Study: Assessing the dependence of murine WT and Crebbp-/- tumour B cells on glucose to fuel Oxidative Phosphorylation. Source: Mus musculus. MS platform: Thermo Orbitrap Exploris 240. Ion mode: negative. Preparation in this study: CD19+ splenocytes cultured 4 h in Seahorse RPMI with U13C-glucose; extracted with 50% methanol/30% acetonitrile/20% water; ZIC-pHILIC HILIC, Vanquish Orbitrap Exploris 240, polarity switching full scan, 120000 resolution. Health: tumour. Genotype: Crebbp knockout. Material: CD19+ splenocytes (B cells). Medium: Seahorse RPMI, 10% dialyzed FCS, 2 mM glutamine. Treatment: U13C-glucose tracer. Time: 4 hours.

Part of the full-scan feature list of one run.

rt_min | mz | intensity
15.24 | 80.012 | 2.8e6
15.24 | 202.953 | 1.9e6
15.24 | 453.850 | 9.1e5
15.24 | 378.886 | 8.2e5
15.24 | 176.976 | 6.6e5
15.24 | 754.082 | 6.3e5
15.24 | 189.943 | 5.8e5
15.33 | 163.062 | 1.1e6
15.36 | 100.986 | 1.1e7
15.38 | 91.022 | 6.3e5
15.39 | 94.981 | 1.6e6
15.42 | 408.855 | 7.5e5
15.46 | 416.842 | 1.3e6
15.46 | 350.870 | 8.6e5
15.47 | 310.878 | 9.6e5
15.49 | 116.960 | 1.6e6
15.49 | 244.906 | 1.2e6
15.49 | 432.816 | 8.4e5
15.49 | 72.970 | 5.8e5
15.50 | 204.913 | 1.2e6
15.50 | 366.844 | 6.1e5
15.50 | 178.934 | 6.0e5
15.52 | 326.852 | 8.3e5
15.53 | 116.960 | 3.0e6
15.53 | 448.790 | 6.2e5
15.55 | 260.880 | 1.0e6
15.55 | 138.942 | 9.3e5
15.58 | 220.887 | 1.9e6
15.58 | 342.825 | 7.1e5
15.60 | 236.861 | 1.4e6
15.61 | 116.960 | 3.9e6
15.61 | 95.986 | 2.4e6
15.61 | 160.949 | 2.0e6
15.61 | 72.970 | 1.4e6
15.61 | 163.062 | 9.9e5
15.61 | 276.854 | 9.2e5
15.61 | 198.905 | 6.0e5
15.63 | 139.976 | 1.1e6
15.64 | 358.799 | 6.5e5
15.74 | 94.981 | 1.6e6
15.80 | 94.981 | 1.6e6
15.82 | 80.965 | 7.9e5
15.87 | 166.054 | 1.5e6
15.92 | 94.981 | 1.7e6
16.11 | 163.062 | 8.9e5
16.13 | 166.054 | 1.9e6
16.15 | 80.965 | 7.5e5
16.25 | 166.054 | 1.9e6
16.26 | 80.965 | 7.5e5
16.26 | 116.929 | 7.3e5
16.39 | 166.054 | 1.9e6
16.41 | 116.929 | 1.0e6
16.47 | 163.062 | 8.6e5
16.57 | 166.054 | 1.9e6
16.57 | 94.981 | 1.5e6
16.64 | 116.929 | 1.3e6
16.66 | 166.054 | 1.9e6
16.66 | 80.965 | 7.2e5
16.69 | 194.906 | 1.4e6
16.74 | 94.981 | 1.6e6
16.75 | 166.054 | 2.0e6
16.82 | 94.981 | 1.5e6
16.90 | 166.054 | 2.0e6
17.05 | 80.965 | 7.3e5
17.23 | 166.054 | 2.0e6
17.23 | 80.965 | 7.1e5
17.28 | 94.981 | 1.5e6
17.29 | 166.054 | 2.0e6
17.39 | 80.965 | 7.1e5
17.41 | 94.981 | 1.5e6
17.41 | 163.062 | 8.4e5
17.46 | 80.965 | 7.2e5
17.52 | 94.981 | 1.5e6
17.59 | 116.929 | 7.3e5
17.62 | 94.981 | 1.4e6
17.67 | 166.054 | 2.1e6
17.72 | 163.062 | 8.5e5
17.78 | 166.054 | 2.1e6
17.83 | 94.981 | 1.4e6
17.83 | 163.062 | 8.6e5
17.95 | 166.054 | 2.1e6
17.95 | 80.965 | 7.1e5
18.13 | 80.965 | 7.3e5
18.22 | 166.054 | 2.1e6
18.37 | 163.062 | 8.0e5
18.37 | 80.965 | 7.2e5
18.44 | 166.054 | 2.1e6
18.57 | 80.965 | 7.5e5
18.62 | 163.062 | 8.1e5
18.68 | 166.054 | 2.1e6
18.70 | 163.062 | 7.9e5
18.73 | 80.965 | 7.4e5
18.81 | 163.062 | 8.1e5
18.83 | 166.054 | 2.1e6
19.02 | 80.965 | 8.1e5
19.06 | 80.965 | 9.1e5
19.18 | 94.981 | 1.9e6
19.22 | 166.054 | 3.6e6
19.24 | 80.965 | 9.4e5
19.24 | 81.046 | 7.4e5
19.29 | 135.093 | 1.9e6
19.33 | 172.958 | 7.3e5
19.35 | 94.981 | 1.9e6
19.37 | 166.054 | 3.9e6
19.38 | 135.093 | 1.8e6
19.38 | 172.958 | 7.5e5
19.40 | 81.046 | 1.8e6
19.43 | 94.981 | 1.8e6
19.46 | 163.062 | 1.2e6
19.47 | 81.046 | 1.9e6
19.47 | 94.981 | 1.7e6
19.51 | 81.046 | 1.8e6
19.60 | 94.981 | 1.7e6
19.60 | 135.093 | 1.5e6
19.60 | 163.062 | 1.2e6
19.62 | 157.123 | 7.0e5
19.66 | 94.981 | 1.7e6
19.71 | 135.093 | 1.6e6
19.81 | 94.981 | 1.8e6
19.81 | 135.093 | 1.8e6
19.82 | 157.123 | 9.0e5
19.85 | 163.062 | 1.3e6
19.90 | 94.981 | 1.7e6
19.92 | 135.093 | 2.1e6
19.92 | 157.123 | 9.6e5
19.95 | 135.093 | 2.0e6
19.98 | 81.046 | 2.2e6
19.98 | 163.062 | 1.4e6
20.01 | 166.054 | 4.3e6
20.01 | 94.981 | 1.8e6
20.04 | 157.123 | 1.0e6
20.09 | 157.123 | 1.1e6
20.15 | 81.046 | 2.5e6
20.15 | 135.093 | 2.3e6
20.22 | 166.054 | 4.5e6
20.23 | 81.046 | 2.6e6
20.23 | 157.123 | 1.1e6
20.25 | 135.093 | 2.3e6
20.34 | 157.123 | 1.1e6
20.36 | 94.981 | 1.8e6
20.36 | 163.062 | 1.3e6
20.39 | 94.981 | 1.7e6
20.44 | 81.046 | 2.6e6
20.47 | 166.054 | 4.7e6
20.50 | 157.123 | 1.2e6
20.55 | 149.108 | 8.5e5
20.63 | 163.062 | 1.4e6
20.64 | 135.093 | 2.3e6
20.64 | 157.123 | 1.1e6
20.69 | 94.981 | 1.7e6
20.71 | 166.054 | 4.9e6
20.71 | 81.046 | 2.7e6
20.78 | 81.046 | 2.5e6
20.88 | 157.123 | 1.1e6
20.91 | 135.093 | 2.3e6
20.96 | 80.965 | 9.5e5
20.97 | 163.062 | 1.4e6
21.00 | 81.046 | 2.4e6
21.07 | 157.123 | 1.1e6
21.08 | 81.046 | 2.6e6
21.10 | 163.062 | 1.4e6
21.15 | 166.054 | 5.2e6
21.16 | 81.046 | 2.5e6
21.19 | 135.093 | 2.2e6
21.22 | 163.062 | 1.4e6
21.24 | 80.965 | 9.5e5
21.24 | 149.108 | 7.6e5
21.25 | 81.046 | 2.4e6
21.29 | 166.054 | 5.2e6
21.30 | 94.981 | 1.4e6
21.33 | 81.046 | 2.5e6
21.36 | 163.062 | 1.4e6
21.40 | 166.054 | 5.2e6
21.40 | 157.123 | 1.1e6
21.44 | 163.062 | 1.4e6
21.47 | 169.098 | 6.7e5
21.51 | 135.093 | 2.1e6
21.51 | 157.123 | 1.0e6
21.55 | 94.981 | 1.4e6
21.58 | 163.062 | 1.3e6
21.60 | 81.046 | 2.4e6
21.62 | 157.123 | 1.0e6
21.82 | 81.046 | 2.3e6
21.82 | 163.062 | 1.4e6
21.87 | 81.046 | 2.1e6
21.88 | 163.062 | 1.4e6
21.95 | 163.062 | 1.4e6
21.95 | 157.123 | 9.6e5
21.95 | 237.124 | 7.0e5
22.04 | 81.046 | 2.1e6
22.07 | 94.981 | 1.2e6
22.12 | 81.046 | 2.2e6
22.12 | 157.123 | 9.5e5
22.13 | 94.981 | 1.2e6
22.23 | 163.062 | 1.4e6
22.27 | 94.981 | 1.2e6
22.29 | 169.098 | 6.8e5
22.31 | 81.046 | 2.2e6
22.38 | 163.062 | 1.4e6
22.40 | 94.981 | 1.2e6
22.42 | 81.046 | 2.2e6
22.42 | 157.123 | 9.5e5
22.43 | 135.093 | 1.8e6
22.48 | 94.981 | 1.1e6
22.51 | 166.054 | 5.8e6
22.51 | 81.046 | 2.1e6
22.54 | 169.098 | 7.0e5
22.59 | 135.093 | 1.8e6
22.62 | 157.123 | 9.0e5
22.67 | 81.046 | 2.1e6
22.68 | 135.093 | 1.7e6
22.76 | 81.046 | 2.1e6
22.82 | 135.093 | 1.7e6
22.85 | 163.062 | 1.4e6
